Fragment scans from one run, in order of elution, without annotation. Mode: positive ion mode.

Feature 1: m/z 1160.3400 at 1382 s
strong (>30%): 355.087 429.111 1111.115 1125.276
medium (5-30%): 281.035 285.078 340.927 358.999 371.158 445.227 503.035 503.795 577.180 741.059 872.957 1109.709 1141.772
weak (<5%): 266.918 327.122 344.900 384.844 415.089 519.249 576.458 829.573 955.991 1071.910 1094.971

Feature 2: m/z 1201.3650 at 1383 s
strong (>30%): 861.852 876.012 1038.853 1085.292 1089.576 1113.070 1178.035 1183.911
medium (5-30%): 891.932 907.623 928.924 1129.592 1133.663 1149.612 1151.342 1153.580 1163.715 1164.667 1177.045 1182.917

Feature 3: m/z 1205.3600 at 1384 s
strong (>30%): 326.385 430.195 1073.870 1101.197 1117.316 1121.119 1169.361
medium (5-30%): 895.419 932.331 955.132 1062.922 1093.246 1124.578 1132.823 1153.069 1155.349 1162.517 1177.588 1179.076 1188.187

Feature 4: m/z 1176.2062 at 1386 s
strong (>30%): 378.247 842.757 1115.109 1128.172 1141.365 1142.177 1159.711
medium (5-30%): 268.892 341.031 816.705 954.855 969.182 975.821 982.209 1013.847 1040.086 1061.909 1065.355 1070.307 1088.927 1092.329 1111.422 1114.217 1118.878 1119.788 1134.951 1137.064 1147.721

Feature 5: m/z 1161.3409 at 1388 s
strong (>30%): 296.303 326.974 355.196 356.206 357.202 429.208 431.159 652.655 654.159 860.621 881.686 1078.503 1102.851 1105.789 1113.097 1114.029 1130.436 1144.608 1146.936
medium (5-30%): 429.950 503.215 910.765 1047.641 1063.894 1104.081 1116.606 1125.939 1145.680

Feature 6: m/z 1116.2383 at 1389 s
strong (>30%): 993.396 994.070 1010.068 1068.140 1082.140 1099.238 1100.142
medium (5-30%): 870.277 892.016 906.169 914.772 920.124 980.088 983.478 984.817 985.609 1019.605 1026.930 1028.956 1035.265 1057.263 1059.366 1074.979 1075.907 1078.866 1080.855 1084.255 1101.008

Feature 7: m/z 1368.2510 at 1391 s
strong (>30%): 903.744 1218.531 1284.734 1311.171 1313.631 1314.776 1333.326 1337.290 1340.223 1351.056 1351.965
medium (5-30%): 309.137 781.544 939.087 959.526 998.853 1062.576 1123.827 1137.531 1148.253 1193.614 1206.849 1235.513 1281.281 1305.741 1306.787 1309.857 1325.217

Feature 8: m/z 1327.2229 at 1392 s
strong (>30%): 1101.120 1189.113 1277.065 1293.079
medium (5-30%): 1011.951 1100.026 1115.122 1131.090 1187.279 1188.330 1201.635 1203.057 1205.088 1221.072 1269.929 1278.247 1291.993 1309.757 1310.611
weak (<5%): 1026.219 1027.101 1030.989 1087.084 1175.634 1204.121 1210.785 1243.569 1311.455

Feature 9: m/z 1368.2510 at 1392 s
strong (>30%): 1033.907 1041.774 1086.757 1116.860 1123.186 1178.027 1245.733 1251.732 1278.340 1280.075 1307.407 1310.155 1349.469 1350.574
medium (5-30%): 617.494 901.344 933.771 966.869 1042.768 1048.441 1060.908 1200.077 1283.470 1308.118 1310.799 1313.987 1321.112 1323.855

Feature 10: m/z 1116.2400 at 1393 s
strong (>30%): 1009.107 1067.307 1081.098 1099.010
medium (5-30%): 612.656 850.993 863.568 919.217 939.008 953.946 993.150 1000.509 1010.313 1025.813 1026.854 1028.034 1031.535 1056.183 1066.519 1074.759 1075.858 1076.908 1077.846 1079.978 1083.294 1084.716 1097.720 1108.230

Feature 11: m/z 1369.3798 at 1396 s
strong (>30%): 1335.973
medium (5-30%): 280.959 341.010 342.759 355.141 356.080 428.940 430.140 503.079 504.092 1334.316
weak (<5%): 298.686 357.044 369.052 371.047 372.117 415.032 416.996 431.103 432.038 445.178 505.069 506.015 652.260 1113.468 1320.058 1333.389 1334.947

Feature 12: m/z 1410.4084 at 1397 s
strong (>30%): 1068.111 1234.222 1248.120 1307.635 1333.286 1391.195 1392.269
medium (5-30%): 1268.053 1277.802 1284.248 1357.110 1369.498 1393.039

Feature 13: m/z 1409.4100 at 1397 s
strong (>30%): 1089.391 1137.732 1160.766 1187.389 1282.140 1284.151 1292.037 1345.544 1347.151 1349.221 1350.904 1372.847 1382.918 1390.266 1391.786
medium (5-30%): 297.199 742.305 743.294 961.995 1131.645 1178.852 1224.141 1358.895 1394.003

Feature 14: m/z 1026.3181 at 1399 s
strong (>30%): 977.202
medium (5-30%): 237.008 976.348
weak (<5%): 311.057 355.082 533.162 607.087 681.166 755.164

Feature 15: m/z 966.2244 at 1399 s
strong (>30%): 147.065 149.045 221.084 460.951 534.969 594.936 668.956
medium (5-30%): 207.032 225.043 239.095 281.051 299.062 326.967 341.018 355.070 359.028 400.984 415.037 475.003 608.989
weak (<5%): 167.055 266.997 285.009 311.292 312.299 344.977 418.996 683.009

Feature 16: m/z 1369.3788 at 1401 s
strong (>30%): 355.143 429.067 430.105 1334.717 1335.392
medium (5-30%): 324.915 341.135 355.967 357.068 371.126 416.333 431.116 445.295 503.252 504.155 505.159 521.054 577.139 965.477 1319.283 1333.796 1369.390
weak (<5%): 326.962 342.109 372.168 1090.526 1220.098 1352.315

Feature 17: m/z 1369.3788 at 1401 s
strong (>30%): 355.132 356.077 429.043 430.162 1333.725 1334.432
medium (5-30%): 281.135 281.893 326.984 341.077 342.007 358.860 414.949 503.234 504.134 577.264 726.182 873.619 1096.005 1331.369 1332.546
weak (<5%): 371.231 372.266 445.122 446.055 740.742 1111.061 1248.830

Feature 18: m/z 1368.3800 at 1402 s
strong (>30%): 355.017 429.009 503.157 1333.164
medium (5-30%): 281.155 324.983 341.090 445.119 577.074 1094.902 1317.283 1332.082
weak (<5%): 295.070 327.002 371.174 415.140 519.303 724.683 741.043 865.641 872.823 1062.651 1192.225 1252.485 1283.743 1317.934 1330.150 1331.149

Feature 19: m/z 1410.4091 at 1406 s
strong (>30%): 545.179 1062.568 1076.679 1113.057 1149.858 1161.922 1233.558 1295.631 1321.005 1322.183 1323.172 1361.047 1373.162 1392.783 1394.350
medium (5-30%): 402.153 543.285 805.462 910.162 1293.626 1348.754

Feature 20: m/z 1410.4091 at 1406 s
strong (>30%): 1024.459 1026.037 1122.257 1247.299 1351.582 1363.929 1372.269 1373.797 1390.818 1391.642
medium (5-30%): 564.035 645.521 1069.916 1146.075 1155.091 1248.180 1260.008 1266.265 1294.836 1372.946

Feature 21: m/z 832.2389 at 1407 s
strong (>30%): 221.084 281.051 341.017 355.070
medium (5-30%): 100.124 111.001 147.065 149.045 176.807 194.809 214.054 225.041 266.998 285.011 294.940 299.062 349.720 359.028 392.790 415.034 531.277 574.922 591.267

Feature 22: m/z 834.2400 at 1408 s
strong (>30%): 149.045 221.084 281.051 355.070 356.070 357.067
medium (5-30%): 147.065 207.032 222.084 223.080 225.043 239.095 266.999 282.051 283.048 285.009 299.062 300.061 301.059 341.017 342.018 343.014 359.028 400.984 402.982 415.037 416.036 417.035

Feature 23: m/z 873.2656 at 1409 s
strong (>30%): 665.383 791.536 838.577 854.853 855.968 856.746 858.966
medium (5-30%): 508.281 594.204 633.625 700.535 725.460 754.946 812.691 814.762 826.780 837.694 857.389 860.935

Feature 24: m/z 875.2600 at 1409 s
strong (>30%): 716.708 759.611 786.568 839.839 857.802 858.800
medium (5-30%): 785.878 822.734 837.695

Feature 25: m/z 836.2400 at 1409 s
strong (>30%): 149.045 221.084 223.080 281.051 283.048 355.070 356.070 357.067 358.068
medium (5-30%): 147.065 151.041 222.085 225.043 239.095 266.999 268.996 282.052 285.009 299.061 300.062 301.058 341.017 342.017 343.015 359.064 361.023 402.982 417.034

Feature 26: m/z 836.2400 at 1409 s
strong (>30%): 355.028 356.065 357.036 358.030 359.025
medium (5-30%): 221.068 266.944 269.000 281.028 281.993 283.036 284.108 285.032 342.958 429.086 430.063 431.010 432.082 433.088 504.094 505.079 506.078 507.057 581.096 819.118
weak (<5%): 267.954 503.211 579.235

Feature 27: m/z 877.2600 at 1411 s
strong (>30%): 281.108 789.960 817.605 840.622 841.668 852.946 859.642
medium (5-30%): 356.112 461.367 535.134 653.606 784.700 794.153 816.723 819.419 839.718 842.385 847.486 850.716 854.628 860.822 864.644

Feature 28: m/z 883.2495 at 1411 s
strong (>30%): 682.669 751.716 765.743 781.943 795.090 797.584 822.471 823.447 824.568 846.846 847.692 852.606 864.614 865.457 866.217
medium (5-30%): 307.146 405.436 429.265 456.281 599.355 688.468 695.459 716.687 750.635 809.273 825.555 838.590 874.375

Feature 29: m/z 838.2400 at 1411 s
strong (>30%): 149.045 221.084 223.081 282.052 283.048 284.048 301.058 356.070 357.067 358.068 359.066
medium (5-30%): 147.065 151.041 222.085 224.081 227.040 268.996 281.051 285.045 287.007 343.014 344.015 345.013 355.070 360.065 361.029 417.036 419.029

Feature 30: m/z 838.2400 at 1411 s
strong (>30%): 356.067 357.030 358.045 359.064
medium (5-30%): 223.035 267.003 268.966 269.993 281.082 282.053 283.008 284.068 284.967 355.077 360.060 361.134 431.136 432.029 433.064 505.143 506.137 507.126 508.150 509.111 583.161 761.589 791.573 821.075

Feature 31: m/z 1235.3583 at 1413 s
strong (>30%): 355.145 429.058 503.166 1186.745 1187.375 1201.373
medium (5-30%): 281.126 282.009 283.152 329.304 341.223 356.073 430.032 431.159 447.172 504.209 505.050 577.184 608.253 651.271 837.115 949.238 1171.417 1176.670 1181.507 1185.078 1185.798 1200.357

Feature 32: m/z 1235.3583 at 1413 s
strong (>30%): 1186.174
medium (5-30%): 250.907 264.977 267.103 280.997 281.936 340.937 355.083 356.090 358.907 371.912 429.002 430.130 502.768 503.985 568.420 1119.498 1145.093 1168.045 1169.565 1184.191 1185.104 1200.407
weak (<5%): 309.290 577.170 723.142 1056.535 1207.197

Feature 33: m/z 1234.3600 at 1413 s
strong (>30%): 355.082 429.153 503.109 1185.172 1199.284
medium (5-30%): 267.136 280.999 324.994 341.054 577.113 947.053 1183.949
weak (<5%): 358.992 371.147 445.408 725.051 1005.489 1012.154 1166.049 1181.522

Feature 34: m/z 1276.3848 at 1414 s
strong (>30%): 953.135 1114.553 1135.575 1188.243 1189.056 1191.934 1217.358 1226.166 1230.740 1242.816 1258.851 1260.467
medium (5-30%): 355.276 893.185 1013.217 1104.253 1165.326 1173.047 1242.129 1259.681

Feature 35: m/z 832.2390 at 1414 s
strong (>30%): 221.084 281.051 341.017 355.070
medium (5-30%): 147.065 149.045 207.032 225.043 239.095 266.999 285.009 299.061 326.966 344.976 359.028 400.984 415.036 429.087
weak (<5%): 167.056 223.063 295.103 324.986 339.036 418.995 460.952 475.001 489.053

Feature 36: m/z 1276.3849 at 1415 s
strong (>30%): 1188.092 1226.408 1258.806
medium (5-30%): 1040.128 1089.511 1114.193 1191.949 1215.700 1237.682 1240.225 1241.501 1250.869 1257.806
weak (<5%): 340.167

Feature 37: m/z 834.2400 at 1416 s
strong (>30%): 149.045 221.084 281.051 299.062 341.017 355.070 356.070 357.067
medium (5-30%): 147.066 207.032 222.084 223.080 225.042 239.095 266.998 282.052 283.048 285.009 300.062 301.057 342.018 343.015 359.028 400.983 402.981 415.037 416.036 417.035

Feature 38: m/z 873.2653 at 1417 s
strong (>30%): 815.352 838.636 855.580 856.576
medium (5-30%): 293.327 364.144 483.386 537.701 551.543 577.353 584.805 592.607 594.083 617.622 631.552 688.558 724.475 783.550 788.460 794.973 802.199 812.054 812.820 813.584 827.705 837.748 859.913 862.551

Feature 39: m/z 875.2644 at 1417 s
strong (>30%): 677.486 783.629 799.651 801.635 822.539 837.718 839.704 840.696 856.695 858.640 866.353
medium (5-30%): 542.391 547.668 575.460 591.283 687.427 725.793 790.354 793.541 816.453 818.776 824.704 838.689 845.579 850.113 860.578

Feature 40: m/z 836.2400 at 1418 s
strong (>30%): 355.073 356.041 357.055 358.077
medium (5-30%): 221.173 267.102 268.988 281.084 282.028 283.093 285.118 343.093 359.103 429.153 431.107 432.085 433.064 504.114 505.014 506.019 507.150 579.128 581.178 818.336 819.257
weak (<5%): 223.171 268.017 430.171

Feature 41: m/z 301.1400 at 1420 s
strong (>30%): 240.291 245.091
medium (5-30%): 185.124 189.191 195.081 203.161 241.112 242.269 272.901 283.167
weak (<5%): 171.200

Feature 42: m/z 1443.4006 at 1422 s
strong (>30%): 1408.167 1409.204
medium (5-30%): 341.012 355.068 356.121 429.046 430.060 431.117 445.017 503.076 505.051 1393.414 1406.843
weak (<5%): 325.943 327.048 328.053 342.927 369.240 371.129 415.023 416.094 447.147 504.152 577.202 652.207 965.249 1170.503 1186.305

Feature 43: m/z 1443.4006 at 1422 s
strong (>30%): 355.054 429.072 1408.077
medium (5-30%): 340.991 356.150 371.135 430.058 503.224 504.061 1405.807 1406.988
weak (<5%): 324.994 326.108 326.966 342.123 372.173 415.085 445.196 446.171 502.591 577.180 578.097 651.238 1186.316 1388.943 1391.498 1392.437 1408.892

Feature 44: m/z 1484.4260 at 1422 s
strong (>30%): 578.367 1302.189 1316.986 1368.225 1394.740 1417.097 1421.320 1424.607 1426.218 1440.503 1449.815 1460.396 1463.648
medium (5-30%): 1318.492 1427.167 1448.193

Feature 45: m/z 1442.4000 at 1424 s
strong (>30%): 355.061 429.063 503.014 1405.615 1406.697 1407.408
medium (5-30%): 325.008 326.897 341.002 369.184 371.082 445.007 518.879 577.184 651.247 799.042 946.117 1153.379 1389.924
weak (<5%): 347.943 430.410 445.936 520.574 1037.214 1169.399 1184.529 1389.156 1390.853

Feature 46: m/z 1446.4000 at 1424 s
strong (>30%): 355.147 1409.500 1410.776 1411.414
medium (5-30%): 341.183 341.934 343.031 356.015 356.995 372.133 416.116 429.077 430.076 431.135 432.083 445.250 446.417 502.612 503.253 504.287 506.053 507.057 802.048 1142.608 1170.139 1189.478 1394.044 1395.003

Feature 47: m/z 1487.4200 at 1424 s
strong (>30%): 838.282 936.128 1042.228 1043.250 1123.279 1135.559 1266.400 1311.145 1324.725 1382.896 1402.504 1409.949 1427.247 1444.046 1469.392 1470.311
medium (5-30%): 617.243 1344.227 1359.617 1371.584 1428.968 1457.247

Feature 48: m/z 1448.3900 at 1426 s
strong (>30%): 211.262 241.024 267.192 474.777 673.321 724.939 769.146 787.534 930.324 930.932 991.174

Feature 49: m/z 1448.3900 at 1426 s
strong (>30%): 1411.173 1412.754 1413.449
medium (5-30%): 431.966

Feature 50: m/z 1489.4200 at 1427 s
strong (>30%): 847.863 1042.066 1043.267 1135.141 1186.943 1266.345 1268.466 1307.342 1366.031 1403.887 1405.517 1428.908 1429.666 1447.144 1452.991 1471.430 1473.230 1479.811
medium (5-30%): 500.079 826.478 951.275 1086.024 1099.957 1326.998 1377.031 1431.386 1445.233 1470.396

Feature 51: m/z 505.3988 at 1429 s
strong (>30%): 147.066 149.045 281.050 282.051 283.048 301.060 328.962 417.038
medium (5-30%): 119.043 122.909 133.087 151.043 209.070 213.136 216.878 221.083 299.064 427.171

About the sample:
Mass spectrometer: LTQ Velos ETD
Sample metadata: method: lipidomics LC-MS/MS positive mode; run type: blank
Project: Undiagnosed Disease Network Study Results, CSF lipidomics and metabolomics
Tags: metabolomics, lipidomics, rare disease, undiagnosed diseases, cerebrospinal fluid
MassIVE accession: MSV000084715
